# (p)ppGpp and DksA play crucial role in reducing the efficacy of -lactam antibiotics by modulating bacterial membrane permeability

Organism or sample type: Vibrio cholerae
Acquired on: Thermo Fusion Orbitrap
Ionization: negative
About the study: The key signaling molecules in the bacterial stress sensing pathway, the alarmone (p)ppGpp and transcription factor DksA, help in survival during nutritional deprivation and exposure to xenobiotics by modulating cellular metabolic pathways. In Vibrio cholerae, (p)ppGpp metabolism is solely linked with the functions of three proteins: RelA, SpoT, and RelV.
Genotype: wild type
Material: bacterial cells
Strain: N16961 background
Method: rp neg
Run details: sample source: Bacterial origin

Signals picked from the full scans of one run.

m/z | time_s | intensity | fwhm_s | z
336.859 | 292 | 4.4e3 | 18 | -
263.956 | 292 | 4.2e3 | 156 | -
416.847 | 292 | 3.7e3 | 74 | -
402.995 | 292 | 3.7e3 | 9 | -
271.835 | 292 | 3.1e3 | 12 | -
243.947 | 292 | 2.6e3 | 9 | -
90.773 | 293 | 7.3e3 | 34 | -
137.899 | 293 | 3.8e3 | 12 | -
134.047 | 295 | 3.3e4 | 18 | -
281.099 | 295 | 2.5e4 | 7 | -
653.211 | 295 | 7.4e3 | 12 | -
199.805 | 295 | 5.1e3 | 16 | -
174.829 | 295 | 4.1e3 | 11 | -
112.040 | 295 | 4.1e3 | 58 | -
119.907 | 295 | 3.2e3 | 21 | -
253.827 | 295 | 3.1e3 | 14 | -
91.055 | 295 | 2.8e3 | 35 | -
495.101 | 297 | 2.1e4 | 7 | -
143.865 | 297 | 6.8e3 | 71 | -
188.861 | 297 | 6.2e3 | 11 | -
88.988 | 297 | 2.9e3 | 18 | -
170.871 | 299 | 2.4e4 | 328 | -
158.847 | 299 | 1.2e4 | 127 | -
258.819 | 299 | 4.1e3 | 14 | -
136.863 | 300 | 1.3e4 | 48 | -
157.051 | 300 | 1.0e4 | 308 | -
98.025 | 300 | 8.5e3 | 391 | -
114.990 | 300 | 7.5e3 | 28 | -
187.061 | 300 | 7.2e3 | 34 | -
511.853 | 300 | 4.9e3 | 67 | -
302.899 | 300 | 4.4e3 | 35 | -
257.959 | 300 | 4.0e3 | 21 | -
179.035 | 300 | 3.9e3 | 44 | -
325.907 | 300 | 3.2e3 | 39 | -
316.152 | 302 | 9.5e3 | 7 | -
255.051 | 302 | 6.9e3 | 12 | -
330.167 | 302 | 6.1e3 | 9 | -
401.852 | 302 | 4.9e3 | 34 | -
598.854 | 302 | 4.3e3 | 32 | -
85.029 | 302 | 3.8e3 | 57 | -
115.921 | 304 | 3.5e4 | 25 | -
387.115 | 304 | 5.2e3 | 90 | -
452.850 | 304 | 4.9e3 | 28 | -
91.015 | 304 | 4.4e3 | 16 | -
288.937 | 304 | 4.1e3 | 28 | -
168.949 | 304 | 3.5e3 | 7 | -
472.834 | 304 | 3.4e3 | 19 | -
454.032 | 306 | 6.0e3 | 11 | -
200.998 | 306 | 4.1e3 | 44 | -
149.003 | 306 | 4.0e3 | 28 | -
362.069 | 308 | 2.9e4 | 5 | -
306.938 | 308 | 1.8e4 | 204 | -
454.053 | 308 | 1.7e4 | 7 | -
127.002 | 308 | 3.3e3 | 41 | -
323.089 | 309 | 1.6e4 | 9 | -
146.983 | 309 | 4.1e3 | 19 | -
181.977 | 309 | 3.4e3 | 12 | -
76.012 | 309 | 3.2e3 | 34 | -
343.867 | 309 | 2.9e3 | 19 | -
177.041 | 311 | 5.7e3 | 21 | -
257.955 | 311 | 4.5e3 | 142 | -
173.118 | 311 | 4.1e3 | 64 | -
133.014 | 311 | 4.0e3 | 27 | -
147.939 | 311 | 3.2e3 | 25 | -
88.988 | 311 | 2.9e3 | 7 | -
242.976 | 311 | 2.9e3 | 12 | -
283.913 | 311 | 2.8e3 | 16 | -
227.140 | 313 | 2.4e4 | 14 | -
155.071 | 313 | 5.5e3 | 117 | -
150.999 | 313 | 4.4e3 | 46 | -
241.899 | 313 | 4.0e3 | 21 | -
135.031 | 313 | 4.0e3 | 7 | -
162.940 | 313 | 3.5e3 | 48 | -
113.000 | 315 | 1.6e4 | 12 | -
269.845 | 315 | 4.0e3 | 48 | -
222.950 | 315 | 3.8e3 | 48 | -
96.960 | 316 | 3.3e4 | 12 | -
300.193 | 316 | 1.8e4 | 5 | -
750.210 | 316 | 9.7e3 | 7 | -
146.046 | 316 | 4.4e3 | 57 | -
92.010 | 316 | 4.3e3 | 80 | -
256.893 | 316 | 4.2e3 | 44 | -
169.050 | 316 | 3.3e3 | 28 | -
336.859 | 316 | 3.3e3 | 7 | -
159.986 | 316 | 3.0e3 | 20 | -
96.969 | 318 | 3.3e4 | 21 | -
179.981 | 318 | 4.5e3 | 165 | -
263.856 | 318 | 3.3e3 | 23 | -
320.864 | 318 | 2.7e3 | 12 | -
317.951 | 318 | 2.5e3 | 14 | -
90.993 | 320 | 2.2e4 | 30 | -
196.011 | 320 | 5.7e3 | 25 | -
201.889 | 320 | 5.6e3 | 149 | -
163.897 | 320 | 4.8e3 | 55 | -
208.936 | 320 | 4.7e3 | 21 | -
101.934 | 320 | 4.2e3 | 35 | -
174.829 | 320 | 3.9e3 | 23 | -
243.899 | 320 | 3.8e3 | 12 | -
253.827 | 320 | 3.4e3 | 12 | -
332.922 | 320 | 3.0e3 | 12 | -
